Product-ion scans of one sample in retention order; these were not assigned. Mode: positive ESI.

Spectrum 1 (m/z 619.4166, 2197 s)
489.349 100
461.323 19

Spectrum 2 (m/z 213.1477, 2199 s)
196.087 100
197.093 68
211.099 55
169.075 19
195.082 17
168.069 13
179.062 10
195.099 10
210.090 7
65.042 6
143.064 6
196.064 5
184.088 5
167.061 5
157.056 5
152.049 5
131.060 4

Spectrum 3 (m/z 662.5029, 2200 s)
662.503 100
136.061 14
283.274 6

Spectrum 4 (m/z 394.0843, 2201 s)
184.984 100
80.949 17

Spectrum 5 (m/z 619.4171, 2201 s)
619.419 100
489.355 5
461.331 5
447.340 5
573.468 3

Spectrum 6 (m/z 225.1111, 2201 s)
225.114 100
182.081 19
167.078 18
125.067 11
91.057 5
57.076 4

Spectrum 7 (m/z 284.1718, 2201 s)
73.032 100
80.942 26

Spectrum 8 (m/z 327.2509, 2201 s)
98.983 100
327.250 51
215.025 50
251.051 49
153.067 33
174.012 25
152.058 23
168.058 20
151.053 17
77.038 16

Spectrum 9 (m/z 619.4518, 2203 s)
619.443 100
349.146 3

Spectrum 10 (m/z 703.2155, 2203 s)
356.065 100
430.091 80
267.000 66
372.100 65
371.097 56
429.081 53
355.067 48
341.024 47
342.029 45
223.064 43
281.060 38
268.000 32
297.081 30
281.043 27
207.028 23
282.056 19
371.117 19
268.009 16

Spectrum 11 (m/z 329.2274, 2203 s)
98.985 100
80.978 4

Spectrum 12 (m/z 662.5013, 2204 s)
662.500 100
136.062 26
336.245 3

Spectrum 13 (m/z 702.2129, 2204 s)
355.073 100
341.013 78
429.089 64
371.101 56
281.053 55
207.034 49
267.003 38
445.124 34
223.065 32
297.085 24
147.067 15
250.959 11
371.075 10
266.987 9
445.101 7
429.068 7
356.770 7
73.050 6

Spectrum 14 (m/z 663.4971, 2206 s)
663.489 100
551.328 38
607.381 35
495.265 35
136.062 21
327.082 13
383.141 10
439.206 9
495.207 5
495.238 5
383.128 4
495.288 3
327.062 2

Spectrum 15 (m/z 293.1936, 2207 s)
91.056 100
149.023 21
201.048 18
101.056 13
125.012 13
183.029 11
65.041 5

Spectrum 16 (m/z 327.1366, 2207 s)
98.984 100
215.025 64
152.061 60
233.034 27
80.974 12
187.022 6
174.011 6
77.039 4

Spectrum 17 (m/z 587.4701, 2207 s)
587.462 100
105.003 11

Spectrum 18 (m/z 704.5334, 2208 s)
268.994 100

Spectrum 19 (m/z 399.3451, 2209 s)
111.039 100
175.010 87
143.001 67
315.169 66
71.086 47
149.020 23

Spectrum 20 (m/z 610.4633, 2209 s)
355.067 100
267.000 37
281.052 26
221.085 23
400.985 15
147.066 9
326.965 9
73.048 7
489.049 5
265.021 5
384.946 4
248.995 4
415.030 4
250.964 3
149.039 3
371.101 3
577.144 2
207.032 2

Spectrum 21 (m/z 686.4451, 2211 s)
431.080 100
686.455 77
343.023 52
221.075 52
342.021 45
430.095 39
356.072 36
221.092 34
207.032 31
429.067 22
402.969 22
355.063 20
341.006 20
341.025 20
268.990 20
429.090 17
417.017 16
208.025 16

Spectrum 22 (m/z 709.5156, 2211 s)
664.453 100
552.335 58
709.506 58
608.403 41
496.273 37
327.079 18
384.152 14
439.220 13
440.188 13
552.317 12
495.264 11
495.289 10
551.308 6
440.222 6
439.182 4
383.142 3
608.379 3
607.394 2

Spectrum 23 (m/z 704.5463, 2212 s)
704.551 100
343.017 8
573.479 3

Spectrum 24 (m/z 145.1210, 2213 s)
62.930 100
116.061 46
130.059 14
103.953 6
78.040 5

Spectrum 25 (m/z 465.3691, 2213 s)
465.368 100
465.328 13
465.275 13
465.307 6
465.202 3

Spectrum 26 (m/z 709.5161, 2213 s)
664.466 100
608.380 56
552.334 47
496.253 37
607.396 26
608.426 23
440.209 22
495.265 17
552.365 14
663.464 12
495.240 10
439.195 10
551.323 7
496.293 3

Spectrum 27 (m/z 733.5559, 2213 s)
733.560 100
733.537 31
733.459 27
733.614 3

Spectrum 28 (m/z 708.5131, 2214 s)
607.387 100
663.440 86
495.265 77
551.326 65
439.211 57
663.472 39
383.140 13
663.395 9
327.081 8
607.435 6
284.260 5
383.120 4

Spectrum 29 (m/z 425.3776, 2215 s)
365.196 100
369.142 12
133.100 11
203.183 9
191.176 4
175.148 4
137.134 4

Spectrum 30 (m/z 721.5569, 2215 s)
397.277 100
491.322 16

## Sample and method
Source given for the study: vinegar
Mass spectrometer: Agilent 5977B,  TripleTOF5600
This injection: material: commercial vinegar
Study: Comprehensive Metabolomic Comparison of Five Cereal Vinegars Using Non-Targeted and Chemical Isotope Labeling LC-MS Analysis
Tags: GC-MS, LC-MS
